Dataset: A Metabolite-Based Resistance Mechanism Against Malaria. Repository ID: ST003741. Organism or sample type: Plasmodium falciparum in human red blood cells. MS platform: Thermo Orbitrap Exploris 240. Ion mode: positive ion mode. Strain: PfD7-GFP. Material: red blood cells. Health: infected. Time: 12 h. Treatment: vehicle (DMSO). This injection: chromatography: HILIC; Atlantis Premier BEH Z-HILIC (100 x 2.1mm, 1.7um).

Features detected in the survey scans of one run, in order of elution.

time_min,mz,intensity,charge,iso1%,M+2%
13.69,857.669,9.8e4,-,-,-
13.69,838.831,9.0e4,-,-,-
13.69,757.652,9.0e4,-,-,-
13.69,779.700,7.7e4,-,-,-
13.71,798.001,1.1e5,-,-,-
13.71,896.350,1.1e5,-,-,-
13.71,798.053,8.9e4,-,-,-
13.71,798.104,8.7e4,-,-,-
13.71,805.527,7.9e4,-,-,-
13.71,243.026,7.7e4,-,-,-
13.72,757.552,1.9e5,-,-,-
13.72,721.287,1.5e5,-,-,-
13.72,896.762,1.3e5,-,-,-
13.72,891.410,1.1e5,-,-,-
13.72,133.093,1.1e5,-,-,-
13.72,846.999,9.4e4,-,-,-
13.72,445.119,7.1e4,-,-,-
13.72,174.160,7.1e4,-,-,-
13.74,893.176,1.7e5,-,-,-
13.74,757.501,1.5e5,-,-,-
13.74,838.776,1.5e5,-,-,-
13.74,887.998,1.0e5,-,-,-
13.74,857.567,1.0e5,-,-,-
13.74,97.076,8.5e4,-,-,-
13.74,891.353,7.4e4,-,-,-
13.74,885.753,7.4e4,-,-,-
13.74,885.465,7.2e4,-,-,-
13.74,898.941,6.6e4,-,-,-
13.74,423.137,6.5e4,-,-,-
13.75,893.293,1.6e5,-,-,-
13.75,134.094,1.4e5,-,-,-
13.75,842.666,1.1e5,-,-,-
13.75,893.471,1.1e5,-,-,-
13.75,846.887,9.3e4,-,-,-
13.75,892.937,8.7e4,-,-,-
13.75,155.079,8.0e4,-,-,-
13.75,385.145,7.8e4,-,-,-
13.75,316.163,7.8e4,-,-,-
13.75,896.940,7.3e4,-,-,-
13.75,838.220,7.1e4,3,94,-
13.75,885.524,7.1e4,-,-,-
13.75,401.110,7.0e4,-,-,-
13.77,203.223,5.5e5,-,-,-
13.77,357.216,3.3e5,-,-,-
13.77,893.235,1.6e5,-,-,-
13.77,112.112,1.3e5,-,-,-
13.77,852.138,1.3e5,-,-,-
13.77,891.882,1.3e5,-,-,-
13.77,265.187,1.2e5,-,-,-
13.77,483.122,1.1e5,-,-,-
13.77,839.110,9.7e4,3,89,-
13.77,887.527,9.0e4,1,73,-
13.77,373.014,8.8e4,-,-,-
13.77,721.524,8.8e4,-,-,-
13.77,177.061,8.7e4,-,-,-
13.77,838.052,8.6e4,2,78,-
13.77,138.114,8.3e4,-,-,-
13.77,758.603,8.2e4,-,-,-
13.77,888.351,8.0e4,-,-,-
13.77,797.842,8.0e4,-,-,-
13.77,275.038,7.6e4,-,-,-
13.77,892.469,7.5e4,-,-,-
13.77,888.291,7.2e4,-,-,-
13.77,843.278,7.0e4,-,-,-
13.78,129.138,4.1e5,-,-,-
13.78,759.451,2.3e5,-,-,-
13.78,147.162,2.0e5,-,-,-
13.78,857.268,9.9e4,-,-,-
13.78,891.764,8.5e4,-,-,-
13.78,794.525,8.1e4,-,-,-
13.78,841.999,8.1e4,-,-,-
13.78,844.441,7.9e4,-,-,-
13.78,848.884,7.9e4,-,-,-
13.78,848.997,7.2e4,-,-,-
13.78,888.470,6.3e4,-,-,-
13.80,893.116,2.3e5,-,-,-
13.80,146.169,1.6e5,-,-,-
13.80,892.174,1.5e5,-,-,-
13.80,798.999,9.8e4,1,51,-
13.80,837.775,8.7e4,3,137,-
13.80,797.632,8.1e4,-,-,-
13.80,779.517,7.8e4,-,-,-
13.80,843.055,6.6e4,-,-,-
13.80,892.352,6.5e4,-,-,-
13.81,850.280,1.2e5,-,-,-
13.81,890.351,1.1e5,-,-,-
13.81,793.946,7.7e4,-,-,-
13.81,838.329,6.3e4,-,-,-
13.83,843.778,3.1e5,-,-,-
13.83,839.720,8.7e4,-,-,-
13.83,892.293,6.4e4,-,-,-
13.85,90.091,1.1e5,-,-,-
13.85,894.347,7.5e4,-,-,-
13.86,843.387,1.0e5,-,-,-
13.86,756.400,6.9e4,-,-,-
13.88,374.301,1.0e5,-,-,-
13.88,796.157,1.0e5,-,-,-
13.88,794.788,7.4e4,-,-,-
13.89,797.999,1.4e5,-,-,-
13.89,796.050,1.1e5,-,-,-
13.89,797.736,6.9e4,-,-,-
13.89,888.351,6.4e4,-,-,-
13.91,794.100,9.5e4,-,-,-
13.91,218.984,8.1e4,-,-,-
13.92,347.167,1.6e5,-,-,-
13.92,794.946,9.7e4,-,-,-
13.92,891.412,9.4e4,-,-,-
13.92,893.586,8.2e4,-,-,-
13.92,793.418,7.5e4,-,-,-
13.94,206.055,1.6e5,-,-,-
13.94,846.664,1.1e5,-,-,-
13.94,797.894,9.8e4,-,-,-
13.94,839.053,9.3e4,-,-,-
13.94,850.558,8.7e4,-,-,-
13.94,839.608,8.2e4,-,-,-
13.94,222.029,6.3e4,-,-,-
13.95,721.335,1.7e5,-,-,-
13.95,891.528,1.2e5,-,-,-
13.95,796.263,1.1e5,-,-,-
13.95,779.426,1.0e5,-,-,-
13.95,842.831,8.4e4,-,-,-
13.95,888.821,6.4e4,-,-,-
13.97,335.192,3.2e5,-,-,-
13.97,892.175,1.3e5,-,-,-
13.97,797.790,1.2e5,-,-,-
13.98,887.291,7.2e4,-,-,-
13.98,843.275,6.7e4,-,-,-
13.98,839.165,6.6e4,3,103,-
14.00,798.210,1.5e5,-,-,-
14.00,891.940,1.3e5,-,-,-
14.00,309.165,1.2e5,-,-,-
14.00,800.154,1.1e5,-,-,-
14.00,887.230,1.1e5,-,-,-
14.00,843.945,9.9e4,-,-,-
14.00,886.466,9.1e4,-,-,-
14.00,890.057,8.2e4,-,-,-
14.00,844.054,7.6e4,3,115,-
14.01,324.058,2.9e5,-,-,-
14.01,794.683,1.8e5,-,-,-
14.01,759.502,1.6e5,-,-,-
14.01,721.144,1.4e5,3,91,-
14.01,469.049,1.3e5,-,-,-
14.01,888.233,1.2e5,-,-,-
14.01,759.651,7.0e4,-,-,-
14.01,850.110,6.8e4,-,-,-
14.01,890.175,6.6e4,-,-,-
14.03,74.097,1.7e5,-,-,-
14.03,838.665,1.7e5,-,-,-
14.03,346.040,9.9e4,-,-,-
14.03,723.239,9.5e4,-,-,-
14.03,837.274,9.3e4,-,-,-
14.03,758.450,7.8e4,-,-,-
14.03,886.409,7.3e4,-,-,-
14.05,887.938,1.2e5,-,-,-
14.05,813.162,1.0e5,-,-,-
14.05,886.526,8.3e4,-,-,-
14.05,844.884,7.0e4,-,-,-
14.05,688.410,6.3e4,-,-,-
14.06,798.053,1.8e5,-,-,-
14.06,796.472,1.6e5,-,-,-
14.06,885.685,1.0e5,-,-,-
14.06,794.208,9.5e4,-,-,-
14.06,840.888,9.1e4,-,-,-
14.06,843.219,9.0e4,-,-,-
14.06,838.442,6.8e4,-,-,-
14.08,799.528,3.2e5,-,-,-
14.08,841.942,1.6e5,3,82,-
14.08,842.944,1.4e5,-,-,-
14.08,893.878,1.2e5,-,-,-
14.08,892.879,1.2e5,-,-,-
14.08,850.335,1.2e5,-,-,-
14.08,894.407,1.1e5,-,-,-
14.08,850.448,9.4e4,-,-,-
14.09,891.353,1.2e5,-,-,-
14.09,887.997,1.0e5,-,-,-
14.09,839.443,9.4e4,-,-,-
14.09,888.524,8.9e4,-,-,-
14.09,779.517,7.5e4,-,-,-
14.09,799.894,6.8e4,-,-,-
14.11,799.475,2.8e5,1,40,-
14.11,846.555,1.4e5,-,-,-
14.11,846.942,1.4e5,-,-,-
14.11,839.554,1.0e5,-,-,-
14.11,802.262,9.3e4,-,-,-
14.11,69.045,7.1e4,-,-,-
14.12,837.942,9.4e4,-,-,-
14.12,838.164,7.9e4,-,-,-
14.12,793.946,7.8e4,-,-,-
14.12,893.646,7.0e4,-,-,-
14.14,799.053,1.4e5,-,-,-
14.14,846.831,1.4e5,-,-,-
14.14,723.382,1.1e5,-,-,-
14.14,798.634,8.5e4,-,-,-
14.14,798.946,8.5e4,-,-,-
14.14,844.775,6.9e4,-,-,-
14.15,608.088,4.1e5,1,22,-
14.15,798.158,1.1e5,-,-,-
14.15,892.352,1.1e5,-,-,-
14.15,885.743,9.8e4,-,-,-
14.15,893.587,9.6e4,-,-,-
